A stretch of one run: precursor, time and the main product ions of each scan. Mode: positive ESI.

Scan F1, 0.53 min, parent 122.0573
strong (>30%): 122.0575
medium (5-30%): 100.0303 104.0079
weak (<5%): 82.9957

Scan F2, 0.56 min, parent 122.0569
strong (>30%): 122.0568
medium (5-30%): 102.9664 104.0093 113.9600

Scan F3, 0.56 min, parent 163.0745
strong (>30%): 105.0339 163.0739
medium (5-30%): 95.0554 106.0384 120.0829 123.0458 127.0755

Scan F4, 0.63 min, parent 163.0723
strong (>30%): 105.0331
medium (5-30%): 89.0597 90.8609 145.0859

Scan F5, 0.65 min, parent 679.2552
strong (>30%): 337.1036 365.1366
medium (5-30%): 294.0667 338.1081 366.1392
weak (<5%): 365.0846 462.9827

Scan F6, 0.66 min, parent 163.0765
strong (>30%): 105.0340 163.0732
medium (5-30%): 81.0683 104.8526 105.1437 106.0376 116.9720 117.0547 123.0420 127.0767 128.0804 134.0587 134.9305 140.0240 144.0406 144.9957

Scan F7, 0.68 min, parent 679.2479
strong (>30%): 337.1019 365.1354
medium (5-30%): 338.1088 366.1408 367.1541

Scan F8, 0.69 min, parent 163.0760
strong (>30%): 105.0345 163.0733
medium (5-30%): 123.9567 127.0773 131.0381 152.9560 160.0475 161.0450

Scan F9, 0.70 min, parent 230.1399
strong (>30%): 230.1376
medium (5-30%): 86.0971 95.0481 95.0858 105.0289 121.0995 124.0762 129.1010 150.0609 154.0555 163.9431 166.1184 167.1210 171.0549 182.9633 184.1326 189.0071 198.0125 198.0391 211.1037 212.0442 215.0243

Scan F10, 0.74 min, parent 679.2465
strong (>30%): 337.1041 365.1358 366.1431
medium (5-30%): 143.0702 338.1062
weak (<5%): 279.1457

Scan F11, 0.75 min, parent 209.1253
strong (>30%): 149.0592 209.1275
medium (5-30%): 86.0976 93.0683 105.0333 108.0728 123.0464 137.0242 144.0465 147.0722 148.0365 162.0537 184.0283 187.0630 190.0503 192.0780 192.1007 205.0347 207.0447 207.1118
weak (<5%): 146.0638 163.0669

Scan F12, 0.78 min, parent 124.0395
strong (>30%): 124.0389
medium (5-30%): 107.0885 113.9586
weak (<5%): 97.0463 97.0650 99.9522

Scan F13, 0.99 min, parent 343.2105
strong (>30%): 163.0750 183.0988
medium (5-30%): 105.0331 164.0782 184.1024

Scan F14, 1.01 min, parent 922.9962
strong (>30%): 677.9769 789.9900
medium (5-30%): 229.9212 245.9349 247.9337 248.9172 299.9276 317.9351 319.9290 321.9272 339.9374 431.9438 433.9477 451.9388 453.9492 454.9259 543.9651 545.9571 563.9708 565.9620 678.9800 790.9948

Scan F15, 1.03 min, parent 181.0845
strong (>30%): 181.0831
medium (5-30%): 97.9689 111.9683 113.9622 115.9768 118.9185 124.0503 127.0044 134.0971 141.9595 159.9697 166.0533 171.0863

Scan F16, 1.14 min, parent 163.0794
strong (>30%): 105.0332
medium (5-30%): 85.0576 106.1233 127.0721 131.9746 137.0127 139.0487 149.0566

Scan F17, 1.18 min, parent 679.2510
strong (>30%): 337.1035 365.1354 366.1390
medium (5-30%): 143.0702 185.0818 338.1091 339.1136 533.5807
weak (<5%): 127.0761 144.0743

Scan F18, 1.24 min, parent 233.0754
strong (>30%): 233.0760
medium (5-30%): 105.0324 179.0017 186.1023 197.0169 198.9641 215.0159
weak (<5%): 106.0759 123.1169 130.0703 152.1042 155.0634 165.0419 196.9726 205.9126 208.9369 209.0631

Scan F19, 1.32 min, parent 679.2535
strong (>30%): 337.1022 365.1349
medium (5-30%): 338.1039 366.1400
weak (<5%): 185.0795

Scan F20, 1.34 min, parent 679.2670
strong (>30%): 337.1058 365.1342 366.1391
medium (5-30%): 280.1460 338.1107
weak (<5%): 291.0933 384.0425

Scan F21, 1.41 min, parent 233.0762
strong (>30%): 233.0769
medium (5-30%): 105.0307 215.0269
weak (<5%): 113.9856 143.9926 146.9705 157.0872 159.0932 181.9554 197.0134 198.8765 208.9202 210.9296 217.0238 218.0717 228.9675

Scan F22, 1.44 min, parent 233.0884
strong (>30%): 105.0331 139.0701 219.9439
medium (5-30%): 76.0405 98.0934 106.0344 113.9640 117.0693 154.0948 158.1147 160.9914 163.0707 163.9836 164.0257 167.0184 184.9873 195.8977 197.0060 215.0622 215.0930 218.0812 230.9219

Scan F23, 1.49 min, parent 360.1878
strong (>30%): 163.0742
medium (5-30%): 105.0339 164.0754
weak (<5%): 156.0828 179.0134 210.1119 213.0119 357.8380

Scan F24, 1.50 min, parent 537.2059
strong (>30%): 337.1060 338.1115
medium (5-30%): 223.0944 223.1396 225.1091 365.1299
weak (<5%): 487.0675

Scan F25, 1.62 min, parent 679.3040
strong (>30%): 337.1036 365.1371
medium (5-30%): 143.0681 279.1425 338.1107 366.1398
weak (<5%): 97.0291 183.0842 203.0889

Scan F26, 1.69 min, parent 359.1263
strong (>30%): 163.0746
medium (5-30%): 84.9671 105.0398 149.0590 164.0811 216.1246 223.1121 257.0314 275.0597 308.1754 329.1243 330.0975 350.1200 359.1221
weak (<5%): 150.0948 152.9804 181.0405 189.0513 195.0605 256.1802 313.2175 357.2797

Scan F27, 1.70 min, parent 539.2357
strong (>30%): 337.1058 539.2281
medium (5-30%): 149.0601 223.0536 223.0956 225.1110 234.0842 243.0139 338.1061 339.1127 360.0959 365.1398 367.0742 370.0774 391.8482 445.0739 467.0812 472.8013 497.0228 498.4984 507.4992 522.2227

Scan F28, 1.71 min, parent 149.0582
strong (>30%): 149.0598
medium (5-30%): 105.0337
weak (<5%): 99.0435 104.9215 106.0391 133.0607 139.0317 145.9491

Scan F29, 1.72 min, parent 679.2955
strong (>30%): 337.1049 365.1352
medium (5-30%): 109.0309 143.0700 279.1418 338.1069 366.1406 383.1612
weak (<5%): 185.0853 221.1089 367.1357 486.8943

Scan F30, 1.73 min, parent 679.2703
strong (>30%): 337.1070 365.1360
medium (5-30%): 143.0708 167.0753 185.0786 203.0935 221.1014 337.0670 338.1072 365.0833 366.1398 467.1737 564.8807 580.6213
weak (<5%): 85.0280 127.0382 144.0723 169.0811 337.2594 547.1426

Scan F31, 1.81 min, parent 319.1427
strong (>30%): 319.1382
medium (5-30%): 143.0702 149.0608 149.0974 203.0808 204.0454 215.0985 224.0439 246.0748 246.1877 261.1053 269.0752 275.0396 277.1331 284.1169 284.8610 293.9879 294.1161 302.1611 303.1406 317.1057 317.1574

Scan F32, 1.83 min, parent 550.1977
strong (>30%): 337.1055
medium (5-30%): 330.1184 338.1075 419.1272 514.1534 550.2025
weak (<5%): 219.0721 234.0763 337.3037 339.1189 440.1629

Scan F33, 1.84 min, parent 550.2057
strong (>30%): 337.1050
medium (5-30%): 233.0782 338.1116 550.2061
weak (<5%): 185.0856 234.0827 337.0610 341.0829 372.3784

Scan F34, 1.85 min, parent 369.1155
strong (>30%): 369.1138
medium (5-30%): 84.0817 87.0433 120.0139 128.0108 145.0452 150.9915 186.1324 187.0057 207.0536 225.0651 244.0681 252.1178 281.1246 292.0791 321.1246 322.1265 333.1712 334.0708 336.1008 359.0791 367.1398

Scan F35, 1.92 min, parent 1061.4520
strong (>30%): 143.0703 185.0757 203.0902 221.1001 279.1422 383.1540 603.2462
medium (5-30%): 87.0419 97.0258 136.1011 144.0739 157.0943 179.0926 280.1466 441.1913 499.2327 541.6308 569.1542 578.1096 604.2488 661.2921 774.0008

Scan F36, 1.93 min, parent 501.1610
strong (>30%): 501.1635
medium (5-30%): 83.0466 137.0587 149.0612 185.0819 193.8968 198.0826 203.0968 213.1110 225.1226 268.1051 270.0897 275.6977 285.1290 305.2671 319.9399 335.0313 337.1121 339.6994 365.1411 471.1235 498.1885

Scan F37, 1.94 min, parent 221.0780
strong (>30%): 221.0775
medium (5-30%): 130.0686 133.0623 133.0840 136.0356 140.0697 162.1103 175.9139 180.9430 184.0715 188.0667 188.1171 194.0279 197.0659 200.0653 204.1243
weak (<5%): 105.0447 136.1109 205.9893

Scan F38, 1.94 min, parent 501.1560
strong (>30%): 501.1599
medium (5-30%): 84.0816 85.0280 158.1243 292.0877 293.1331 298.0903 454.8907 465.0017 496.4348 499.1976
weak (<5%): 123.0814 137.0611 186.0782 214.1254 257.0659 273.0747 308.9935 338.7149 402.1454 470.7105 498.0816

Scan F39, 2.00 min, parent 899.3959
strong (>30%): 143.0685 279.1422
medium (5-30%): 111.0479 113.0555 144.0747 167.0632 185.0815 203.0918 221.0112 221.1051 243.1269 261.1295 280.1568 337.1740 383.1489 441.1984 558.2094 583.2250 584.2524 660.2573 660.7518 741.2606

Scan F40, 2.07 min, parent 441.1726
strong (>30%): 441.1754
medium (5-30%): 101.0617 152.0363 217.1062 242.0963 249.1214 252.1825 264.1269 269.1300 271.0278 281.0675 286.0876 348.1296 404.1239 439.2001
weak (<5%): 222.0771 251.0658 254.0664 259.1093 301.0579 309.1815 435.1480

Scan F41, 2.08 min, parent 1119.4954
strong (>30%): 143.0711 185.0814 203.0903 279.1445 441.2017
medium (5-30%): 119.0692 127.0377 155.0730 157.1180 161.0795 203.1207 221.0945 223.1031 225.0919 321.0962 325.0564 377.1980 383.1530 442.2072 579.7318 661.2949 961.8772

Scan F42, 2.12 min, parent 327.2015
strong (>30%): 89.0604 133.0849 177.1105 327.1972
medium (5-30%): 87.0416 105.0311 109.0335 161.0927 161.1082 177.0380 187.0341 195.1124 198.0196 211.1192 221.1344 249.1236 283.1667 307.1085 307.1910 311.2039 325.1243 325.1699

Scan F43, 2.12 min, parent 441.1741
strong (>30%): 441.1797
medium (5-30%): 120.0838 121.0331 121.0731 150.0616 167.0685 184.0896 190.0897 193.0403 233.0800 235.0163 254.0677 257.1075 261.1042 261.1388 281.1102 319.0673 324.9546 365.1322 396.9537 398.0192 432.8634

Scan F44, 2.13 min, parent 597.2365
strong (>30%): 597.2366
medium (5-30%): 252.1279 281.1386 283.1507 337.1074 403.1553 487.0121 537.2161
weak (<5%): 162.0075 231.1303 249.0143 251.1235 257.1320 258.1080 290.0774 292.1400 338.1157 350.1072 389.1566 440.7926 469.6604 590.5138

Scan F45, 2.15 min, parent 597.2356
strong (>30%): 337.1068 597.2380
medium (5-30%): 251.1307 251.1490 252.1304 281.1409 283.1485 284.1146 284.1545 338.1244 365.1396 381.1606 417.1731 513.7883 540.5079 551.2198 579.2163 580.2294 595.2246
weak (<5%): 207.0520 281.1021 594.4469

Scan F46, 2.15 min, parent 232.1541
strong (>30%): 106.0351 168.0798 168.1367 186.1467 188.1304 214.1266 232.1561
medium (5-30%): 86.1009 105.0308 133.1032 143.0708 160.9757 178.0940 188.0783 196.1274 206.9830 213.1058 213.1385 215.0233 218.0576 225.8654

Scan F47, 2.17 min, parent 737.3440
strong (>30%): 143.0698 279.1452 337.1866
medium (5-30%): 85.0273 87.0425 112.8615 113.0579 117.0940 144.0782 155.0690 161.0774 167.0712 179.0884 185.0731 191.0926 203.0893 243.1258 261.1100 261.1369 280.0601 531.2196 549.0714

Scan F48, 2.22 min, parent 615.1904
strong (>30%): 337.1044
medium (5-30%): 301.0762 338.1085

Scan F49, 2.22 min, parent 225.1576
strong (>30%): 207.1482 225.1588
medium (5-30%): 121.0680 135.0756 167.0702 179.0665 179.1575 181.0478 208.1550
weak (<5%): 95.0496 105.0342 112.0846 121.0982 132.0502 149.0572 149.0997 154.0985 166.0776 173.0795 195.0712 196.1021 209.1091

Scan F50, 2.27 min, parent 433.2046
strong (>30%): 433.2015
medium (5-30%): 142.1225 145.1035 150.0634 183.1090 250.0829 305.1065 328.1454 333.0644 342.1596 345.1685 347.1930 357.1208 358.9917 371.6556 373.1525 386.1597 390.0965 408.2078 412.7036 413.2204 415.2494

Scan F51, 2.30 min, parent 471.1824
strong (>30%): 471.1843
medium (5-30%): 133.0888 139.0392 147.0428 179.0032 181.0431 185.0433 187.1274 189.0452 193.0944 197.2341 233.0797 234.0842 235.0895 251.1338 259.0924 291.1195 369.1332 461.2056 468.2491 469.1710 469.2401

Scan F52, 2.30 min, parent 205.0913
strong (>30%): 205.0923
medium (5-30%): 81.0714 107.0509 130.0985 133.0594 135.1179 149.0647 158.1029 161.0483 161.0640 176.1088 183.0505 183.0830 184.0862 185.1788 187.0291 189.0455 190.0611 194.0511 197.0170

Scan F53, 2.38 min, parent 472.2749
strong (>30%): 455.2498
medium (5-30%): 87.0452 89.0604 95.0477 117.1159 133.0834 148.0791 177.1077 199.0990 227.0820 261.1080 279.1487 280.1286 337.1370 349.1891 358.6785 371.0544 393.1573 413.8119 440.1560 456.2497 457.2548

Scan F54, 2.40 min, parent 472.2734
strong (>30%): 455.2436 456.2548
medium (5-30%): 111.0425 127.0368 128.0602 133.0843 167.0705 173.1179 174.1239 183.0650 221.1002 233.0737 239.1496 291.0950 299.1270 315.1277 323.1201 345.1887 437.1264 457.2531 470.2418 472.2706

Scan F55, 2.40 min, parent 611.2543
strong (>30%): 297.1709 611.2457
medium (5-30%): 217.0614 267.1257 267.1550 323.1466 333.0995 337.1073 365.1358 366.1422 380.0570 383.1659 392.9449 421.1031 429.1609 487.9775 494.2411 506.0872 593.2284 603.3014 609.1971 609.2971

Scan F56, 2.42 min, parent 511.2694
strong (>30%): 511.2736
medium (5-30%): 281.1472 509.2330
weak (<5%): 168.0593 168.0811 191.0703 263.1518 268.1271 270.1773 281.0512 283.1486 284.0821 294.1127 308.1158 333.2894 337.0989 347.0977 354.0690 371.0514 441.3190 491.2428 491.2884

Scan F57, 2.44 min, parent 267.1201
strong (>30%): 267.1214
medium (5-30%): 133.0997 231.1222 249.1511
weak (<5%): 125.0578 145.0965 157.0898 158.0465 160.1118 161.0865 162.0907 173.0932 189.0306 190.9200 203.1427 222.1616 246.1010 247.0199 248.1040 249.1077 251.1360 258.1637

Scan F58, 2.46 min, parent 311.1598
strong (>30%): 311.1593
medium (5-30%): 141.0643 293.1484
weak (<5%): 107.0869 109.0656 119.0819 126.0580 149.0586 161.0615 209.0225 210.1212 216.9837 221.1246 228.0717 267.1644 271.0293 271.0836 285.1156 293.0241 303.1642 309.1349 309.1602

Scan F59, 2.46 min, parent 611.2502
strong (>30%): 611.2535
medium (5-30%): 295.1182 337.1031 365.1355 421.1824 608.7410
weak (<5%): 213.0480 249.0775 292.0846 297.1349 299.1425 311.1485 326.1658 366.1396 367.1276 383.1901 433.1671 437.1364 442.1446 464.6782 518.5726 609.1801

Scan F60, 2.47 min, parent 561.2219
strong (>30%): 231.0543 249.0635 387.1319
medium (5-30%): 213.0413 250.0697 337.1064 338.1051 388.1386 389.1405 527.1603
weak (<5%): 391.1286 405.1431

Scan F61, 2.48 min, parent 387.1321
strong (>30%): 213.0449 231.0543 249.0626 387.1296
medium (5-30%): 142.9793 186.0448 187.0359 187.0930 195.0270 205.1316 232.0577 250.0705 254.1607 264.1254 268.1923 298.0983 298.1295 357.1645 367.6890 371.2448 385.2017 385.2495

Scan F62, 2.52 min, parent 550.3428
strong (>30%): 133.0864 337.1046 338.1077 533.3156 550.3448
medium (5-30%): 89.0573 101.0585 134.0912 145.0865 177.1156 189.0990 191.0998 221.0416 221.1343 265.1430 267.1595 309.1327 323.1466 365.1344 534.3157 547.2990 548.2153

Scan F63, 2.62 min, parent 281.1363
strong (>30%): 281.1352
medium (5-30%): 83.0852 111.0787 123.0763 139.0422 151.0602 156.0011 158.0684 162.9509 171.0339 194.0845 197.0856 198.0651 215.1279 225.1143 243.1430 248.1199 263.1474 268.1183 271.1337
weak (<5%): 138.0326 167.0174

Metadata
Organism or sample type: Homo sapiens
MS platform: maXis
Material: feces
Study: Danone fermentation study
